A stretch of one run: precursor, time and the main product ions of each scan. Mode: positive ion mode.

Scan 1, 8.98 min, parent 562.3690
VS, >60%: 562.369
M, 5-25%: 282.278,310.311,559.418,560.428
W, <5%: 90.977,281.296,299.309,559.122,559.514

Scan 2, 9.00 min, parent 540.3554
VS, >60%: 540.355
M, 5-25%: 537.282
W, <5%: 223.065,225.043,281.049,285.006,355.068,356.066,537.337,538.304

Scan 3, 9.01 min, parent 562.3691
VS, >60%: 562.370
M, 5-25%: 282.281,309.327,310.311,559.131,559.422,560.129
W, <5%: 281.296,327.336,560.424

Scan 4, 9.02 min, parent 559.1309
VS, >60%: 559.132
W, <5%: 80.947,82.945,184.890

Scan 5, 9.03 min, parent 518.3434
VS, >60%: 518.342
M, 5-25%: 515.390,516.395
W, <5%: 89.060

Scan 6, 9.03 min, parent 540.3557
VS, >60%: 540.355
M, 5-25%: 285.011,355.068,537.288,538.298
W, <5%: 223.066,299.056,311.290,356.073,357.078

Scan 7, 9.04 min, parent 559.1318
VS, >60%: 559.133
M, 5-25%: 153.048,299.064

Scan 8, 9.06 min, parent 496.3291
VS, >60%: 496.329
M, 5-25%: 494.570
W, <5%: 121.063

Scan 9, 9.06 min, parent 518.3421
VS, >60%: 518.340
M, 5-25%: 164.080,515.346,515.391,516.396

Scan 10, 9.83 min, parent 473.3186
VS, >60%: 361.192
S, 25-60%: 305.132,362.195
M, 5-25%: 184.890,249.065,306.131,417.257,471.361,473.313
W, <5%: 418.258

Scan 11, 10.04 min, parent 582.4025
VS, >60%: 582.403
M, 5-25%: 80.947,123.041,137.060,184.889,346.789,558.010,579.662,580.605

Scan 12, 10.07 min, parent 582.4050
VS, >60%: 582.401
M, 5-25%: 184.886,579.663,580.599
W, <5%: 80.950,123.041,123.115,443.309,475.992,558.010

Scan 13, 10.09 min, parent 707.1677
VS, >60%: 707.169
W, <5%: 73.048,223.064,284.815,285.005,300.071,355.070,357.068,358.075,360.026

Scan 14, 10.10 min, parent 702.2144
VS, >60%: 355.071
S, 25-60%: 223.066,285.011,359.025,371.100
M, 5-25%: 224.068,281.051,299.060,341.016,356.072

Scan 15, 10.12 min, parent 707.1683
VS, >60%: 707.168
M, 5-25%: 357.067
W, <5%: 184.888,283.047,284.811,299.066,301.060,355.069,361.031,373.100

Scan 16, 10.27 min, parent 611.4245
VS, >60%: 611.422
M, 5-25%: 181.082,184.888,255.233,283.263
W, <5%: 197.079,609.311,609.367

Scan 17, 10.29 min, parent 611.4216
VS, >60%: 611.423
M, 5-25%: 123.041,283.265,284.268
W, <5%: 80.949,197.079

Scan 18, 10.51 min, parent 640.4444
VS, >60%: 640.445
M, 5-25%: 123.042,283.263,284.271,284.813,311.294,638.604
W, <5%: 325.155,471.347

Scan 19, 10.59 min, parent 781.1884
VS, >60%: 781.188
M, 5-25%: 355.069,356.071,357.068
W, <5%: 223.063,285.010,299.062,301.062,359.032,371.099

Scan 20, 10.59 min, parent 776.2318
VS, >60%: 355.071
S, 25-60%: 299.062,356.072,359.028,371.101
M, 5-25%: 223.064,285.010,341.015,357.066,429.087

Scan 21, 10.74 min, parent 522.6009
VS, >60%: 522.596
M, 5-25%: 190.902,357.148
W, <5%: 142.944,163.071,181.087,279.125,295.149

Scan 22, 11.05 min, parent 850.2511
VS, >60%: 355.071
S, 25-60%: 371.100
M, 5-25%: 223.064,281.052,285.014,299.061,356.072,357.070,359.032,429.089

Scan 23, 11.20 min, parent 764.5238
VS, >60%: 764.522
W, <5%: 265.080,327.133,761.589,762.550

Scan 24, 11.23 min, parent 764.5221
VS, >60%: 764.525
M, 5-25%: 123.043,761.563
W, <5%: 190.902,471.191,641.386

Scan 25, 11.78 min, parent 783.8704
VS, >60%: 783.872
W, <5%: 197.079,216.921,288.170,438.289,467.313,781.190

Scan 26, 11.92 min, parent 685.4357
VS, >60%: 685.436

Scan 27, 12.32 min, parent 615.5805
VS, >60%: 615.580
M, 5-25%: 90.977,123.040,137.057,209.079,226.955,235.131,613.311,613.538
W, <5%: 329.180

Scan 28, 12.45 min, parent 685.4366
VS, >60%: 685.437
M, 5-25%: 158.965,179.070,197.082,205.046,216.923,226.954,235.133,267.128,683.449

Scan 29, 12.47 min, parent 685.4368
VS, >60%: 685.436
M, 5-25%: 158.965,226.954,311.145,683.447
W, <5%: 123.041,181.087,209.077,237.110,683.631

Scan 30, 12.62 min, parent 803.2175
VS, >60%: 803.220
M, 5-25%: 107.967,158.963,195.100,216.920,226.950
W, <5%: 104.992,123.041,140.067,297.129

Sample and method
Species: Homo sapiens
Instrument: maXis
Study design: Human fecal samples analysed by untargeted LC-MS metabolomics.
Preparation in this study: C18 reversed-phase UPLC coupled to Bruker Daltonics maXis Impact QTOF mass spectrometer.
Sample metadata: method: C18 reversed-phase UPLC, Bruker maXis Impact QTOF; material: feces
Study: ONR - Human- QTOF
